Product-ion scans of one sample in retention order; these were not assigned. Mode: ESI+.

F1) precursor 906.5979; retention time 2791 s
M/Z|Relative
355.1049|578
429.1101|853
485.3211|171
577.6575|245
627.6573|187
629.6075|345
646.7438|605
660.3160|176
825.7061|963
846.4894|346
847.8552|209
848.6252|296
888.6355|999
889.6190|985

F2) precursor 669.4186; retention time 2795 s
M/Z|Relative
226.9886|104
351.3244|108
369.3705|408
411.3920|112
463.2211|155
477.4051|105
488.4784|123
535.4548|142
593.5624|336
594.8054|169
611.4733|999
613.3874|418
636.4811|128
651.6328|539

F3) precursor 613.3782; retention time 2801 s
M/Z|Relative
444.1810|44
445.1840|53
499.2411|51
500.2433|464
501.2459|999
556.3065|126
557.3085|562
613.3720|92

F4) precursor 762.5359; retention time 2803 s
M/Z|Relative
184.0998|999
186.0378|139
394.1683|243
424.1694|455
451.1741|527
476.2881|466
520.6385|272
550.7935|165
559.3052|212
577.6808|351
744.7650|278
745.6587|221

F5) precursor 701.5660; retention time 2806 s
M/Z|Relative
183.9556|999
565.5332|20
683.5467|157
684.2492|39
701.5673|110

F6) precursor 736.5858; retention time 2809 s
M/Z|Relative
184.0556|177
453.1385|26
464.4050|86
465.4567|29
481.3541|35
482.4403|999
483.3596|458
483.9971|24
639.4773|626
719.6301|26

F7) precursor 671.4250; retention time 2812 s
M/Z|Relative
240.1810|294
365.2372|288
427.3134|187
525.3756|214
584.5050|118
612.6298|205
613.3008|999
615.4657|762

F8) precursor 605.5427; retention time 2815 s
M/Z|Relative
149.1267|152
246.2349|134
247.2296|196
263.2368|180
264.3305|220
265.1978|999
266.2310|359
267.2932|365
319.2921|277
320.2968|481
321.2498|405
323.2810|127
531.6473|579
549.6290|137

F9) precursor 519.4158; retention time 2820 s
M/Z|Relative
212.1594|420
227.1111|208
264.1700|128
265.2399|455
280.9488|309
392.3949|196
415.1460|197
477.5021|308
489.5188|433
501.3032|549
503.1611|999
504.2955|918
505.1801|957
506.3916|771

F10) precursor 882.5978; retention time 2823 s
M/Z|Relative
184.0984|999
282.9992|251
284.0184|275
417.1927|298
471.5174|377
508.5751|255
603.6136|491
622.5051|582
710.6187|296
763.7747|296
776.1151|310
782.9432|287
827.4951|285
864.5848|667

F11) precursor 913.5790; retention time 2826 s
M/Z|Relative
95.0856|64
184.0730|771
213.1621|72
283.0190|535
284.0232|101
285.0227|97
295.2421|93
299.1952|60
313.2523|396
341.3048|394
369.2787|999
387.2857|71
631.5601|85
653.5483|573

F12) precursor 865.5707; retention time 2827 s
M/Z|Relative
184.0930|131
497.4341|182
509.1859|192
533.8064|177
541.6639|204
603.5258|191
605.5979|401
641.4546|135
647.9409|173
703.9685|196
788.5350|168
793.5430|153
847.5890|999
852.5604|167

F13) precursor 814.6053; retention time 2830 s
M/Z|Relative
166.9971|252
184.0955|999
279.2465|145
400.4538|273
457.1716|427
458.4315|168
476.4402|194
604.7772|180
682.7303|101
716.6589|398
789.5815|180
796.6184|506
799.4432|162

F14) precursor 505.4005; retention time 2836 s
M/Z|Relative
224.2696|228
281.1573|369
283.1689|792
311.0884|364
345.3322|541
400.9257|748
403.3589|452
407.4903|246
428.3872|999
445.3005|575
447.3018|587
469.2326|370
488.5428|259
489.4770|283

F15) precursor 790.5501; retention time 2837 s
M/Z|Relative
183.9708|858
184.9638|34
603.6090|187
604.5697|214
605.5616|999
649.8048|24
692.6274|160
716.7849|21
731.6049|88
772.6327|450
790.5391|203

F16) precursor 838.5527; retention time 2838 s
M/Z|Relative
363.0867|99
477.3287|89
559.7009|114
620.4366|70
625.4801|99
652.7754|77
686.7920|66
719.1173|75
720.3180|72
778.4597|86
802.4917|90
820.5830|999
821.5006|81
823.0420|73

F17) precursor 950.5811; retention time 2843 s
M/Z|Relative
299.0792|48
369.2044|73
611.3232|53
689.5620|125
690.5836|999
691.7258|156
756.5985|64
888.6661|50
890.7131|69
907.3622|46
931.9113|64
932.6183|207
933.8323|51
940.8739|48

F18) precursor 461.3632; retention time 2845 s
M/Z|Relative
99.1155|149
113.1456|62
141.0745|623
148.9741|111
155.1458|443
289.1509|999
301.9134|22
303.2117|919
307.1899|217
321.2761|159
442.8434|23
445.4198|64
452.4273|32

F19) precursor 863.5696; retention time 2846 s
M/Z|Relative
184.0031|760
303.2483|300
449.7073|303
464.4431|208
493.4000|165
540.7780|179
591.3826|245
605.5553|242
681.6837|288
762.6864|142
766.6249|353
777.3898|484
846.5753|999
847.1890|164

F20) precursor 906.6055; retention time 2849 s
M/Z|Relative
282.9531|259
286.9983|635
342.0580|234
484.2872|237
603.6103|702
665.7965|413
739.5295|337
819.5527|310
822.3857|438
842.8071|314
846.8385|377
847.7932|427
888.8304|999
889.7462|531

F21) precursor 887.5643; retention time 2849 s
M/Z|Relative
184.0731|999
185.0767|96
190.9342|97
269.2253|109
283.0188|889
284.0208|255
285.0238|166
287.2385|103
341.3054|387
420.8911|88
557.8403|96
605.5396|109
725.5710|103
840.0665|83

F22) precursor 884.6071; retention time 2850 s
M/Z|Relative
184.0730|147
365.1053|9
722.5530|162
723.5592|24
884.6068|999

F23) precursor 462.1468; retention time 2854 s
M/Z|Relative
103.1295|54
108.0617|57
115.0371|66
149.0444|239
261.0174|55
341.0199|198
342.0182|535
359.0276|333
360.0285|999
361.8991|56
386.3551|59
430.0872|339

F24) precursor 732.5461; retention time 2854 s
M/Z|Relative
184.0302|999
185.0173|216
186.0802|115
714.7101|20

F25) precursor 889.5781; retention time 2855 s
M/Z|Relative
298.9576|114
521.4539|136
547.5146|88
603.7374|140
605.5065|119
627.9662|111
628.6766|152
629.6765|999
647.6708|446
726.5817|123
802.2386|93
813.7015|92
830.4772|89
871.4612|385

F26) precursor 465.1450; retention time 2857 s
M/Z|Relative
149.0448|243
151.0423|87
250.0927|69
341.0054|111
342.0192|112
343.0157|233
344.0157|639
359.0272|73
360.0288|252
361.0259|389
362.0266|999
380.9701|85
432.0880|364
447.4122|70

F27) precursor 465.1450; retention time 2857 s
M/Z|Relative
372.7511|23
405.2558|54
448.0562|999
449.0115|31
459.5145|25

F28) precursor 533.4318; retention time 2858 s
M/Z|Relative
288.9088|260
300.9093|176
304.9024|124
306.9196|101
317.9124|124
322.9153|175
341.0016|47
347.9226|273
379.4125|328
415.8560|173
433.8667|87
474.8707|999
492.8809|395
533.4264|68

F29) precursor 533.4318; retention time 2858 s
M/Z|Relative
264.1771|114
352.9530|30
379.4500|999
473.9444|295
475.0062|77
491.9812|68
499.3494|28
515.6701|238

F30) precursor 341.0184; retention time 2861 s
M/Z|Relative
91.0576|9
310.9678|7
324.9862|339
341.0175|999

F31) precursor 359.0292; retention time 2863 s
M/Z|Relative
85.0922|275
143.0834|151
206.2477|176
233.1841|540
239.2690|425
242.1668|207
245.2667|274
247.1956|615
285.2737|265
341.4118|999
342.2666|169

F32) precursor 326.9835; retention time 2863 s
M/Z|Relative
299.1788|5
310.9632|6
311.9605|8
326.9843|999

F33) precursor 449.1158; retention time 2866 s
M/Z|Relative
93.9192|75
149.0447|440
151.0416|309
167.0545|102
227.0381|119
227.8585|70
326.9734|81
343.0167|400
344.0156|195
345.0140|617
361.0251|427
362.0264|290
363.0231|999
431.4445|67

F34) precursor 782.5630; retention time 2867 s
M/Z|Relative
184.0739|999
185.1387|260
186.1984|166
312.1663|96
463.5274|52
477.0488|75
488.6538|76
502.0712|38
527.4861|38
599.6024|139
604.5328|63
723.4893|164
764.6556|62
766.4352|55

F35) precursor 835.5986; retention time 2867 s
M/Z|Relative
184.0950|153
207.9922|176
262.0916|266
263.0769|124
563.1581|122
628.6655|106
648.5475|91
650.6505|999
676.6149|302
677.6642|91
737.6542|189
748.5966|565
776.5621|187
817.7819|273

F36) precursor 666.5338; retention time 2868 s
M/Z|Relative
184.0165|999
184.9959|316
185.9856|141
345.1440|41
346.1565|27
542.5807|27
621.2429|59
622.4563|38
648.5127|27

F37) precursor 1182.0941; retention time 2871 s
M/Z|Relative
471.1573|40
601.2170|424
673.1396|69
701.1015|273
719.2961|42
725.9781|75
984.4315|58
1068.6741|56
1080.8795|59
1121.6388|49
1122.8119|148
1146.1277|97
1150.7140|96
1164.9463|999

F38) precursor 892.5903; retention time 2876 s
M/Z|Relative
506.3906|396
614.2252|263
618.6183|359
628.5691|513
680.2548|279
693.4716|455
704.9073|472
709.5457|293
724.7546|279
747.6710|297
804.2250|343
815.5447|288
833.8159|306
874.6776|999

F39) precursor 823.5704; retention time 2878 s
M/Z|Relative
184.0302|288
459.3045|285
467.3406|215
485.3527|877
559.2910|206
563.5239|764
577.5276|164
625.6034|140
638.7306|267
725.6946|476
764.4729|239
787.8541|143
805.5227|999
806.3419|339

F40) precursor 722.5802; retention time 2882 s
M/Z|Relative
184.0963|999
378.2975|168
466.2210|108
597.5516|267
603.6399|282
624.5685|572
661.5002|459
679.6781|263
703.7850|474
704.6351|323
715.3074|172

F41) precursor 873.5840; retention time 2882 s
M/Z|Relative
282.9812|748
505.1252|428
588.8932|391
591.8253|666
613.5682|331
689.4036|338
755.8889|364
772.5391|810
775.7483|873
814.4093|550
842.2435|610
855.5813|431
856.6003|999
859.6300|437

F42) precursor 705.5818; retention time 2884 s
M/Z|Relative
124.9998|25
184.0730|999
185.0766|259
186.0773|112

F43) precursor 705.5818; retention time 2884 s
M/Z|Relative
184.0085|999
185.0266|301
186.0225|129
687.6110|183

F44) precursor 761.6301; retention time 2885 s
M/Z|Relative
184.0054|999
185.1065|198
221.0367|29
442.5102|32
497.3995|44
523.5034|48
575.7321|65
576.6047|523
620.5714|33
663.5453|181
702.6367|31
703.6102|506
743.7273|74
744.6152|73

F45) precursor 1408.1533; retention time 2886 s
M/Z|Relative
686.7225|23
703.6504|843
704.6290|999
705.6031|283
717.6532|38
718.6321|49
886.7083|499
887.6832|781
888.6556|323

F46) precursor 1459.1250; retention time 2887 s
M/Z|Relative
703.1396|32
703.7628|415
717.6262|25
755.4967|32
756.6278|836
770.7369|42
859.8671|21
880.7495|26
937.7493|25
939.6580|999
940.8717|38
1105.9838|24
1106.9425|24
1199.0713|24

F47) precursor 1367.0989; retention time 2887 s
M/Z|Relative
664.5386|999
665.5226|21
678.6696|71
703.6190|546
717.6606|42
788.7596|21
847.5966|756
886.6735|44

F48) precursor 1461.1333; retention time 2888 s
M/Z|Relative
703.6123|371
704.6071|511
705.7350|190
730.5592|45
756.6368|437
757.6134|830
758.6052|348
770.5968|72
771.6898|70
772.5953|47
881.3365|32
939.6644|453
940.6465|999
941.6267|651

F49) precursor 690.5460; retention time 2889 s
M/Z|Relative
184.0081|999
350.2487|295
351.1918|366
647.5320|83

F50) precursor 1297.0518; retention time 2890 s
M/Z|Relative
104.1070|310
124.9998|38
184.0730|999
594.4844|267

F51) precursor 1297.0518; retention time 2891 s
M/Z|Relative
576.6413|53
594.5578|960
608.6041|54
685.7686|45
703.6118|999
717.4938|28
777.6313|478
788.6890|21
806.7570|284

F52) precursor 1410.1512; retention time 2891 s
M/Z|Relative
124.9997|55
184.0730|999
185.0767|214
186.0774|120

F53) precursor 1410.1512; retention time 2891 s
M/Z|Relative
703.6501|297
704.6458|725
705.6537|999
706.6569|759
707.6234|254
718.7415|28
719.6217|54
720.6929|55
886.8126|96
887.8186|361
888.7159|642
889.6740|770
890.6974|391
1392.2360|22

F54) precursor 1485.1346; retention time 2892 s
M/Z|Relative
703.6105|505
704.6876|53
717.6073|32
780.6063|69
781.5788|86
782.5997|790
796.6200|107
963.6492|88
964.6763|150
965.6801|999

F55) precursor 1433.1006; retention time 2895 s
M/Z|Relative
685.6736|22
703.6348|528
717.6788|33
726.6674|20
727.7006|37
728.7476|28
730.5730|726
744.6373|78
913.6317|999
914.5094|26
1081.7461|41
1173.4535|34

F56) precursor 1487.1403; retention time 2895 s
M/Z|Relative
703.6376|416
704.5959|374
705.6318|81
782.5775|509
783.6215|628
784.6533|232
796.7041|42
797.6738|72
798.6135|24
965.0958|35
965.7061|473
966.6492|999
967.6709|354
1427.1040|28

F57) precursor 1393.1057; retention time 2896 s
M/Z|Relative
688.7052|30
689.7252|72
690.5653|999
703.5933|558
704.5944|127
705.6225|31
717.6708|35
775.6885|20
871.6212|23
873.5875|836
874.4268|32
886.5931|69

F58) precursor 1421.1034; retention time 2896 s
M/Z|Relative
665.5092|25
690.6438|23
703.6082|525
704.5872|36
717.9198|86
718.5923|690
732.6322|128
886.5350|35
900.0265|23
901.5892|999
1068.8179|39
1161.2749|27

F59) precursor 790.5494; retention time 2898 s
M/Z|Relative
183.9570|129
496.5322|69
508.3624|24
603.7479|88
604.7232|134
605.6989|999
606.5056|50
649.4765|47
692.4913|613
693.3101|27
730.6476|30
731.5537|46
772.6697|41

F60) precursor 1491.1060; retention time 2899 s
M/Z|Relative
703.6704|414
704.7201|175
708.6617|45
785.6986|97
786.6870|286
787.6890|429
788.6843|860
789.5232|54
801.6725|75
802.7355|94
969.6947|428
970.7280|429
971.7882|999
1432.2627|48

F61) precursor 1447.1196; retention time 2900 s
M/Z|Relative
684.6395|65
703.6808|745
742.6990|68
744.6949|823
757.8274|55
758.7462|55
782.4475|61
868.7085|39
927.6990|999
928.7736|45
939.9720|43
1094.4305|116
1388.1855|49
1407.9702|55

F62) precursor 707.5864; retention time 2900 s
M/Z|Relative
104.1070|21
124.9997|82
127.0039|22
184.0730|999
185.0767|402
186.0774|448
187.0811|119

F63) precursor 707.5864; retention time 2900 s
M/Z|Relative
184.1041|999
185.1328|615
186.0392|589
187.0909|212
188.1068|33
482.4366|27
512.6039|22
519.5680|75
685.8988|48
687.6765|22
689.9136|247
699.1965|48

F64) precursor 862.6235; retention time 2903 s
M/Z|Relative
520.5780|291
539.0226|121
545.1741|48
545.9559|68
677.7751|136
827.3713|45
844.7443|999

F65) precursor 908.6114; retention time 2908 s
M/Z|Relative
329.0501|39
330.0333|33
330.8889|33
388.0026|139
389.0798|346
389.9934|108
725.6082|196
747.6157|25
849.4797|999
850.5250|246
852.3074|77
862.7939|37
883.2600|139
890.6743|45

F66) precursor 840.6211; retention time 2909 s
M/Z|Relative
184.1022|910
558.3632|363
653.6122|534
654.4001|525
657.6828|619
695.9297|541
722.7061|354
741.5361|564
770.5033|323
781.7429|674
784.6870|591
796.8853|567
797.5338|999
822.8193|545

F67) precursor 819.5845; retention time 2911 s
M/Z|Relative
97.0524|29
106.8594|29
155.0624|26
184.0729|999
185.0765|109
227.7650|32
286.3586|31
421.8640|36
462.1887|36
521.2655|250
533.1446|34
635.5689|30
703.5658|50
747.0488|32

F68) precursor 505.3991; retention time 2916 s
M/Z|Relative
256.2713|409
351.2681|347
503.1500|999

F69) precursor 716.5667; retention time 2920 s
M/Z|Relative
184.0731|999
185.0768|107
186.0779|35
575.4940|177

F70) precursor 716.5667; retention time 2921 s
M/Z|Relative
183.9641|393
184.9562|105
421.3343|69
479.3431|119
520.5802|74
533.5375|61
575.6979|103
641.6300|61
657.7900|143
672.5311|71
677.8297|64
686.5172|999
687.1224|214
706.9921|66

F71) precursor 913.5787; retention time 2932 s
M/Z|Relative
184.0730|999
215.1789|67
271.2413|115
283.0187|843
284.0221|224
285.0233|117
295.2426|193
313.2520|418
341.3048|659
369.2776|506
395.3117|68
630.5624|70
631.5562|201
653.5473|327

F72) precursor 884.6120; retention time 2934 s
M/Z|Relative
184.0454|242
235.1176|17
258.0751|84
262.1712|15
283.0368|23
618.5033|14
627.6664|191
743.9263|17
752.8608|17
783.8173|41
824.5393|20
856.5024|15
866.6229|47
884.6226|999

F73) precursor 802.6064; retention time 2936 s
M/Z|Relative
183.9991|999
205.1496|59
438.3526|104
521.3865|151
562.6486|55
605.8546|54
617.6403|56
621.3070|174
692.0885|166
704.5748|167
743.5442|442
746.3411|187
766.7397|136
784.7968|157

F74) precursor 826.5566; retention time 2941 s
M/Z|Relative
104.1069|42
120.9661|131
184.0730|999
222.0133|595
223.0168|80
223.9720|67
224.0178|56
305.9800|226
306.9810|90
339.2891|48
367.3214|37
605.5378|65
627.5197|43
685.4238|34

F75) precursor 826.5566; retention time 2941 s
M/Z|Relative
184.0369|205
222.0445|511
305.9885|223
306.9190|166
459.3334|464
488.3542|268
541.3194|198
627.7855|823
641.5410|305
725.7411|509
755.6465|338
770.3657|197
794.5100|172
808.6639|999

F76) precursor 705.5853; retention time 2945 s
M/Z|Relative
184.0983|999
184.8209|285
186.0574|33
685.6671|111
686.6078|96
687.5614|39

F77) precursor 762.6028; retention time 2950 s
M/Z|Relative
183.9986|999
387.3703|32
498.2971|62
509.5044|34
603.6557|65
621.5660|104
625.7065|152
664.4929|150
674.1073|31
679.5961|41
689.7804|42
701.7570|37
703.5338|55
744.6899|64

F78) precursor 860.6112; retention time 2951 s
M/Z|Relative
120.9658|39
184.0727|999
185.0766|152
186.0770|65
207.9975|377
262.0512|50
276.9574|22
283.0173|28
502.6842|21
653.5510|56
675.5285|63

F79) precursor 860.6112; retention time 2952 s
M/Z|Relative
185.0737|119
207.8979|173
569.4428|208
576.1451|137
649.9785|121
653.7611|356
675.5853|999
759.7592|199
762.7150|240
770.6357|145
773.5587|624
801.8638|118
842.0967|204
842.7306|230

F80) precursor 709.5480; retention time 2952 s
M/Z|Relative
124.9998|25
184.0730|999
185.0767|351
186.0774|277
187.0809|39

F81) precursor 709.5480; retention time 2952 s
M/Z|Relative
183.9795|999
184.9710|482
185.9778|370
187.1068|40

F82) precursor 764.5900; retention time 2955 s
M/Z|Relative
91.0544|40
95.0856|80
109.1012|38
133.1010|37
184.0731|999
185.0768|129
207.0525|110
327.1562|59
337.2734|46
338.2768|43
339.2891|75
340.2922|96
624.5053|185
667.4547|309

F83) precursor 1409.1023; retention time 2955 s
M/Z|Relative
685.7537|27
703.6100|606
704.7125|29
705.6252|21
706.5641|766
717.7413|24
720.6857|114
830.6787|26
886.7987|28
888.9691|64
889.6296|999
890.4407|26

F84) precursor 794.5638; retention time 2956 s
M/Z|Relative
183.9831|999
184.8848|40
402.2473|22
611.5854|26
638.4301|21
651.5157|24
735.5226|173
776.5634|49

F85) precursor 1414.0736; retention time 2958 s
M/Z|Relative
706.6296|783
707.5801|999
708.5774|262
720.6146|111
721.6052|160
722.6285|33
889.6711|41
890.6729|72
891.6708|29
1354.0020|48
1355.0770|23

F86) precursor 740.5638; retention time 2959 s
M/Z|Relative
155.0622|189
165.1524|158
184.1293|487
211.0841|451
247.2213|296
401.3237|297
403.2649|761
421.3958|272
459.4872|198
533.7709|207
599.6604|328
605.5833|999
642.5042|230
680.5797|175

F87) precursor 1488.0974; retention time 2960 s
M/Z|Relative
706.5536|770
707.5688|37
720.5869|123
782.6198|999
783.6740|36
784.6937|24
796.6256|157
889.6213|53
965.6212|68
966.7163|24
967.7479|30
1429.0322|61

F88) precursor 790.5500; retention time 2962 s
M/Z|Relative
109.0760|60
124.9998|30
127.0863|20
184.0730|959
207.0526|999
208.0563|124
550.3119|26
790.5543|21

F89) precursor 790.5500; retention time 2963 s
M/Z|Relative
183.9829|699
206.9914|999
208.0591|157
504.4596|136
549.3507|73
550.3449|189
583.8603|225
584.5760|972
603.6031|53
605.6223|424
649.6316|336
692.4905|284
731.6569|66
772.7579|460

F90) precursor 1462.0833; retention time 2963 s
M/Z|Relative
704.7215|22
706.5800|828
720.5776|126
756.5786|999
757.6312|29
758.6661|38
770.6536|149
889.6715|54
939.6907|66
940.5918|30
941.7845|42
1402.8960|50

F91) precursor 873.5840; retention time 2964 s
M/Z|Relative
283.2275|338
568.9762|357
591.9109|430
593.3568|327
633.6341|353
687.4543|326
689.7281|467
690.6335|994
711.5687|385
727.9609|343
786.6582|636
791.7952|435
864.1051|999
864.9991|361

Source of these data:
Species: Homo sapiens
Instrument: LTQ Orbitrap Velos
Preparation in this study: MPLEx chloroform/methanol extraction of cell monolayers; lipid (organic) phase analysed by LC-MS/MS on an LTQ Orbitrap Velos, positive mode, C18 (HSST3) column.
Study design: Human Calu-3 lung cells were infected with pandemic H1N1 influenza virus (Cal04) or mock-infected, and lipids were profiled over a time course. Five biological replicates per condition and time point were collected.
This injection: treatment: mock infection; method: lipidomics LC-MS/MS, positive mode, C18 column, LTQ Orbitrap Velos; material: cultured lung cells, lipid extract; strain: Calu-3; extract: MPLEx chloroform/methanol, organic phase (lipids); time: 36 h
Title: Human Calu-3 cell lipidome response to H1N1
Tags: omics, lipidomics, H7N9
